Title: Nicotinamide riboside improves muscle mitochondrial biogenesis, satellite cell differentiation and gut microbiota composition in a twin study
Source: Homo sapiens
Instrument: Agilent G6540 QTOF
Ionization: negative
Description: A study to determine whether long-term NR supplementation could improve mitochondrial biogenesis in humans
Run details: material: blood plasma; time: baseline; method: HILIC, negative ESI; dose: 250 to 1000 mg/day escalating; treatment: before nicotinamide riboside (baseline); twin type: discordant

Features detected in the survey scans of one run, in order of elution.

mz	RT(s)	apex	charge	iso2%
466.990	507	8.2e2	-	-
322.994	507	8.1e2	-	-
300.992	507	8.8e2	-	-
456.993	508	8.7e2	-	-
500.997	508	8.6e2	-	-
218.988	508	8.1e2	-	-
669.003	508	9.4e2	-	-
468.990	508	8.3e2	-	-
118.993	508	8.0e2	-	-
582.996	508	8.0e2	-	-
356.995	509	9.0e2	-	-
619.001	509	8.6e2	-	-
558.998	509	8.1e2	-	-
296.998	510	9.8e2	-	-
704.998	510	8.2e2	-	-
542.997	510	9.5e2	-	-
502.994	511	9.8e2	-	-
307.001	511	9.6e2	-	-
92.007	511	7.9e2	-	-
390.998	511	1.1e3	-	-
420.992	511	8.7e2	-	-
380.997	511	8.5e2	-	-
450.993	513	8.8e2	-	-
432.999	513	9.7e2	-	-
376.991	513	8.6e2	-	-
452.991	513	8.4e2	-	-
660.996	515	8.0e2	-	-
506.994	515	9.0e2	-	-
426.991	516	8.6e2	-	-
593.000	516	8.6e2	-	-
218.989	516	9.9e2	-	-
674.999	516	8.0e2	-	-
568.998	518	8.4e2	-	-
454.999	518	8.4e2	-	-
226.995	518	1.0e3	-	-
354.989	518	9.5e2	-	-
500.991	518	8.5e2	-	-
572.996	519	8.3e2	-	-
326.989	519	1.2e3	-	-
374.991	519	1.0e3	-	-
422.992	519	9.8e2	-	-
376.986	521	1.0e3	-	-
629.003	521	8.0e2	-	-
276.993	522	1.2e3	-	-
418.994	523	1.0e3	-	-
324.992	523	8.3e2	-	-
244.987	524	1.2e3	-	-
438.993	524	9.8e2	-	-
274.994	524	8.3e2	-	-
605.001	524	8.3e2	-	-
488.999	524	8.2e2	-	-
356.997	525	1.2e3	-	-
376.988	525	1.0e3	-	-
452.995	526	8.6e2	-	-
388.995	526	9.2e2	-	-
268.987	526	8.1e2	-	-
602.994	527	9.0e2	-	-
314.992	527	9.6e2	-	-
306.998	527	8.0e2	-	-
240.991	527	8.0e2	-	-
344.993	528	8.7e2	-	-
350.989	529	9.8e2	-	-
228.990	529	8.2e2	-	-
440.996	530	1.2e3	-	-
358.993	531	1.0e3	-	-
567.006	532	8.9e2	-	-
300.994	532	9.4e2	-	-
408.996	533	8.2e2	-	-
436.994	533	8.1e2	-	-
540.994	533	9.1e2	-	-
400.993	533	8.9e2	-	-
757.000	534	8.1e2	-	-
416.998	535	9.0e2	-	-
480.994	535	8.0e2	-	-
268.987	535	1.1e3	-	-
614.998	535	9.6e2	-	-
423.005	535	8.7e2	-	-
506.989	535	8.5e2	-	-
341.002	536	9.0e2	-	-
564.998	537	1.0e3	-	-
554.998	537	9.0e2	-	-
580.999	537	8.9e2	-	-
452.998	537	8.3e2	-	-
390.997	537	8.3e2	-	-
236.979	537	8.2e2	-	-
400.987	537	9.5e2	-	-
396.993	538	8.9e2	-	-
432.999	538	1.0e3	-	-
504.997	539	1.2e3	-	-
244.986	539	1.1e3	-	-
550.997	539	8.7e2	-	-
428.993	540	9.7e2	-	-
472.998	540	9.6e2	-	-
522.998	541	8.6e2	-	-
326.990	541	1.2e3	-	-
422.998	542	1.1e3	-	-
318.986	542	9.9e2	-	-
391.001	542	9.6e2	-	-
386.992	543	8.8e2	-	-
388.996	543	8.6e2	-	-
569.005	543	8.3e2	-	-
440.992	543	8.0e2	-	-
373.001	543	9.1e2	-	-
382.998	543	8.4e2	-	-
562.992	545	7.9e2	-	-
408.994	546	1.1e3	-	-
456.996	546	8.8e2	-	-
192.991	546	1.0e3	-	-
415.000	546	9.4e2	-	-
256.986	546	9.1e2	-	-
450.999	546	8.5e2	-	-
294.984	546	8.4e2	-	-
442.995	548	8.0e2	-	-
432.995	548	9.8e2	-	-
259.000	548	9.3e2	-	-
566.999	548	8.5e2	-	-
433.002	549	8.1e2	-	-
516.997	549	1.0e3	-	-
468.997	549	8.2e2	-	-
374.991	550	9.6e2	-	-
440.994	551	1.0e3	-	-
296.998	551	8.6e2	-	-
593.004	551	8.1e2	-	-
402.999	551	1.1e3	-	-
681.002	551	8.7e2	-	-
578.997	551	8.6e2	-	-
380.998	551	8.4e2	-	-
406.996	552	1.1e3	-	-
467.000	552	9.2e2	-	-
512.999	552	8.3e2	-	-
368.990	552	8.4e2	-	-
466.992	554	9.6e2	-	-
372.989	554	8.7e2	-	-
506.996	554	8.7e2	-	-
228.993	555	9.3e2	-	-
294.986	555	8.6e2	-	-
390.997	555	1.2e3	-	-
440.999	555	8.3e2	-	-
268.989	555	7.9e2	-	-
488.994	557	9.6e2	-	-
416.999	557	9.4e2	-	-
376.990	557	9.3e2	-	-
736.999	557	8.2e2	-	-
588.997	557	7.9e2	-	-
550.999	558	9.4e2	-	-
396.993	559	7.9e2	-	-
468.995	559	9.1e2	-	-
420.998	560	1.1e3	-	-
438.998	560	8.7e2	-	-
418.997	560	7.9e2	-	-
358.996	560	1.1e3	-	-
356.990	560	8.6e2	-	-
338.994	560	8.5e2	-	-
474.995	560	8.3e2	-	-
528.996	562	8.3e2	-	-
332.998	562	8.1e2	-	-
472.996	562	8.0e2	-	-
304.989	562	7.9e2	-	-
322.992	563	9.1e2	-	-
526.997	563	8.3e2	-	-
490.995	563	9.0e2	-	-
619.002	564	8.7e2	-	-
455.001	565	8.3e2	-	-
436.993	565	8.2e2	-	-
740.998	565	8.0e2	-	-
464.999	565	8.4e2	-	-
341.001	566	9.8e2	-	-
262.993	566	9.7e2	-	-
430.998	566	8.0e2	-	-
342.985	566	8.7e2	-	-
380.996	566	8.2e2	-	-
450.994	567	9.2e2	-	-
276.992	568	1.1e3	-	-
423.000	568	9.3e2	-	-
439.000	568	1.2e3	-	-
256.987	568	8.0e2	-	-
326.992	569	1.1e3	-	-
533.000	570	8.8e2	-	-
400.991	570	8.8e2	-	-
452.999	570	8.0e2	-	-
1033.991	571	9.8e2	-	-
486.999	571	9.4e2	-	-
244.990	571	8.7e2	-	-
426.986	571	8.5e2	-	-
384.994	571	8.4e2	-	-
329.003	571	8.2e2	-	-
226.994	572	8.6e2	-	-
180.973	573	1.0e3	-	-
386.994	573	8.7e2	-	-
324.991	574	9.9e2	-	-
522.998	574	9.7e2	-	-
460.994	574	8.4e2	-	-
516.994	574	8.1e2	-	-
473.002	575	9.0e2	-	-
437.000	575	8.3e2	-	-
552.994	576	9.5e2	-	-
428.998	577	8.0e2	-	-
341.000	578	9.4e2	-	-
458.988	578	8.8e2	-	-
588.996	579	9.1e2	-	-
